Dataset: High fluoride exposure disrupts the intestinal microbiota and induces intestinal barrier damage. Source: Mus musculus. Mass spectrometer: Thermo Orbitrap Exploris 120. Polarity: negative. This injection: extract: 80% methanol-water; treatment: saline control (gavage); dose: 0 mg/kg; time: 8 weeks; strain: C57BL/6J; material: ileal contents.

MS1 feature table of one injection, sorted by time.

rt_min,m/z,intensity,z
0.63,848.1863,6.9e5,-
0.63,167.9968,6.7e5,-
0.63,189.0345,6.7e5,-
0.63,280.1032,6.6e5,-
0.63,678.2131,6.4e5,-
0.63,320.0648,6.1e5,-
0.63,334.0809,5.7e5,-
0.63,318.0491,5.6e5,-
0.63,449.0592,5.6e5,-
0.63,694.2366,4.8e5,-
0.63,257.0541,4.7e5,-
0.63,188.9970,4.6e5,-
0.63,328.0812,4.1e5,-
0.63,272.9907,3.9e5,-
0.64,165.0401,2.7e6,-
0.64,187.0375,2.0e6,-
0.64,239.0767,1.5e6,-
0.64,553.1530,1.2e6,-
0.64,305.0736,1.1e6,-
0.64,200.9675,9.8e5,-
0.64,357.1030,9.6e5,-
0.64,686.1328,9.6e5,-
0.64,505.1047,9.5e5,-
0.64,209.0806,9.2e5,-
0.64,597.0959,7.9e5,-
0.64,650.2132,6.6e5,-
0.64,516.1602,6.1e5,-
0.64,492.1935,5.9e5,-
0.64,449.9974,5.5e5,-
0.64,438.1277,5.0e5,-
0.64,636.1982,4.6e5,-
0.64,218.0259,4.5e5,-
0.64,629.0937,4.1e5,-
0.64,733.2173,4.0e5,-
0.64,378.1062,2.9e6,-
0.64,436.1119,1.7e6,-
0.64,451.1213,1.6e6,1
0.64,349.0897,1.5e6,-
0.64,274.1038,1.5e6,-
0.64,130.0619,1.3e6,-
0.64,392.0858,1.1e6,-
0.64,136.0071,9.6e5,-
0.64,174.0453,9.5e5,-
0.64,166.0386,8.7e5,-
0.64,189.0877,7.1e5,-
0.64,131.0348,5.9e5,-
0.64,169.8336,5.6e5,-
0.64,575.0123,5.5e5,-
0.64,526.0775,5.0e5,-
0.64,175.0469,4.9e5,-
0.64,507.1504,4.7e5,-
0.64,428.0825,4.2e5,-
0.64,537.1669,4.0e5,-
0.64,241.0118,3.9e5,-
0.65,346.9649,2.0e6,-
0.65,433.1124,1.6e6,-
0.65,704.1377,1.3e6,1
0.65,542.0844,1.1e6,-
0.65,247.0586,1.0e6,-
0.65,88.0402,8.3e5,-
0.65,264.0719,8.2e5,-
0.65,418.1114,7.9e5,-
0.65,229.0116,7.2e5,-
0.65,260.9797,6.5e5,-
0.65,124.9911,2.8e6,-
0.65,132.8676,2.6e6,-
0.65,324.9833,1.1e6,-
0.65,197.0122,9.8e5,-
0.65,122.9755,8.6e5,-
0.65,282.0508,7.5e5,-
0.65,258.9817,6.6e5,-
0.65,213.9845,6.1e5,-
0.65,300.0389,6.0e5,-
0.65,158.8464,4.6e5,-
0.65,155.9791,4.6e5,-
0.65,351.0864,4.6e5,-
0.65,303.0488,3.8e5,-
0.66,164.8358,2.5e6,-
0.66,191.0558,1.9e6,-
0.66,134.8649,1.8e6,-
0.66,196.0724,1.6e6,-
0.66,152.0020,9.8e5,-
0.66,435.0432,7.8e5,-
0.66,211.0356,7.6e5,-
0.66,80.9167,7.6e5,-
0.66,598.1653,6.3e5,-
0.66,833.2324,5.9e5,-
0.66,78.9187,5.7e5,-
0.66,760.2168,5.6e5,-
0.66,319.0796,5.4e5,-
0.66,362.9387,4.9e5,-
0.66,138.9704,4.9e5,-
0.66,315.0927,4.8e5,-
0.66,167.8363,4.7e5,-
0.66,387.0706,2.4e6,-
0.66,509.1272,2.2e6,1
0.66,671.1800,1.9e6,1
0.66,242.0514,1.7e6,-
0.66,191.0193,1.3e6,-
0.66,506.2095,1.2e6,-
0.66,293.0807,1.1e6,1
0.66,344.0743,1.0e6,-
0.66,293.0930,8.4e5,-
0.66,345.0961,7.5e5,-
0.66,209.8334,7.3e5,-
0.66,140.9860,7.3e5,-
0.66,269.0541,7.2e5,-
0.66,206.0532,7.2e5,-
0.66,406.1014,7.0e5,-
0.66,136.8627,6.8e5,-
0.66,599.0930,5.9e5,-
0.66,237.0609,5.7e5,-
0.66,382.1327,5.4e5,-
0.66,759.1482,5.3e5,-
0.66,464.1067,5.3e5,-
0.66,766.2253,5.0e5,-
0.66,196.0281,4.6e5,-
0.66,219.9270,4.2e5,-
0.67,82.9718,2.0e6,-
0.67,375.0689,1.8e6,-
0.67,196.8108,1.7e6,-
0.67,319.0607,1.4e6,-
0.67,537.1220,1.3e6,-
0.67,258.0742,9.9e5,-
0.67,283.0776,9.8e5,-
0.67,204.0561,9.0e5,-
0.67,225.0068,7.7e5,-
0.67,221.0597,6.3e5,-
0.67,327.0929,6.2e5,-
0.67,377.0685,4.1e5,-
0.67,293.0537,4.1e5,-
0.67,125.0066,4.0e5,-
0.67,442.1198,3.9e5,-
0.67,459.1376,2.3e6,-
0.67,205.8392,2.0e6,-
0.67,200.8051,1.0e6,-
0.67,197.0218,1.0e6,-
0.67,203.7986,8.6e5,-
0.67,407.0951,8.5e5,-
0.67,226.0830,8.5e5,-
0.67,201.0167,7.8e5,-
0.67,215.1034,7.3e5,-
0.67,610.1649,7.3e5,-
0.67,213.0168,7.3e5,-
0.67,461.1343,6.6e5,-
0.67,155.0017,5.7e5,-
0.67,320.0149,5.7e5,-
0.67,866.1901,5.7e5,-
0.67,202.0351,5.1e5,-
0.67,158.0456,5.0e5,-
0.67,303.1303,4.7e5,-
0.67,203.9916,4.7e5,-
0.67,260.9973,4.5e5,-
0.68,227.1033,3.0e6,-
0.68,92.9278,2.6e6,-
0.68,521.1271,2.6e6,1
0.68,207.8364,2.3e6,-
0.68,400.9448,1.6e6,-
0.68,280.0513,9.7e5,-
0.68,129.0191,7.6e5,-
0.68,200.0673,7.1e5,-
0.68,548.1741,5.0e5,-
0.68,285.0826,5.0e5,-
0.68,199.9782,4.9e5,-
0.68,318.0672,4.2e5,-
0.68,201.0527,4.2e5,-
0.68,361.0719,3.9e5,-
0.68,316.1143,3.8e5,-
0.68,247.0931,2.2e6,-
0.68,361.0899,1.5e6,-
0.68,359.0740,1.4e6,-
0.68,166.0176,1.2e6,-
0.68,259.0588,1.1e6,-
0.68,563.2308,9.2e5,-
0.68,538.1450,7.1e5,-
0.68,227.0227,5.5e5,-
0.69,275.0880,2.0e6,-
0.69,863.2425,1.8e6,1
0.69,199.0375,1.2e6,-
0.69,260.0882,9.9e5,-
0.69,670.1853,5.0e5,-
0.69,773.2109,4.7e5,-
0.69,641.1692,4.3e5,-
0.69,339.0938,4.3e5,-
0.69,223.0457,4.1e5,-
0.69,845.2324,2.5e6,1
0.69,202.0288,1.5e6,-
0.69,977.2750,1.5e6,1
0.69,250.0386,1.3e6,-
0.69,231.0983,1.3e6,-
0.69,233.0774,1.2e6,-
0.69,192.0333,1.2e6,-
0.69,302.1352,1.1e6,-
0.69,193.0714,1.0e6,-
0.69,217.1188,9.4e5,-
0.69,480.1135,9.2e5,-
0.69,331.0795,8.6e5,-
0.69,304.1144,8.5e5,-
0.69,771.2056,8.5e5,-
0.69,248.0771,7.5e5,-
